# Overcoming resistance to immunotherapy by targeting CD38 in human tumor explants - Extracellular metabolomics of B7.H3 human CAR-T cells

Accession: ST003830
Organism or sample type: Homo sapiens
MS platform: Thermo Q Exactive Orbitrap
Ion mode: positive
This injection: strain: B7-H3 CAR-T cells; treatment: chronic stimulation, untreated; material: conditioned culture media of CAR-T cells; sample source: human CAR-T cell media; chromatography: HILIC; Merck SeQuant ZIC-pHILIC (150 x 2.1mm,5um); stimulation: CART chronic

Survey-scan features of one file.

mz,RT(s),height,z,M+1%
802.817,1064,3.5e5,-,-
274.791,1064,3.1e5,-,-
408.870,1064,2.4e5,-,-
811.803,1066,1.8e6,-,-
274.926,1066,1.4e6,-,-
593.832,1066,1.2e6,-,-
169.980,1066,9.8e5,-,-
128.969,1066,9.6e5,-,-
404.887,1066,7.6e5,-,-
423.880,1066,4.9e5,-,-
616.815,1066,4.9e5,-,-
528.856,1066,4.3e5,-,-
837.724,1066,3.5e5,-,-
769.812,1067,2.0e6,-,-
864.785,1067,1.9e6,1,14
780.803,1067,1.8e6,-,-
234.930,1067,1.5e6,-,-
866.758,1067,1.2e6,-,-
128.937,1067,9.4e5,-,-
870.702,1067,8.5e5,-,-
572.806,1067,7.1e5,-,-
234.902,1067,6.1e5,-,-
274.890,1067,5.6e5,-,-
784.736,1067,5.0e5,-,-
949.268,1067,3.5e5,-,-
707.812,1068,2.1e6,-,-
665.821,1068,1.7e6,-,-
656.802,1068,1.1e6,-,-
950.739,1068,1.1e6,-,-
771.784,1068,1.1e6,-,-
550.838,1068,9.9e5,-,-
667.793,1068,9.1e5,-,-
426.868,1068,8.5e5,-,-
709.784,1068,7.8e5,-,-
320.904,1068,6.9e5,-,-
711.756,1068,6.4e5,-,-
773.756,1068,6.3e5,-,-
678.770,1068,5.9e5,-,-
359.896,1068,5.7e5,-,-
477.846,1068,5.1e5,-,-
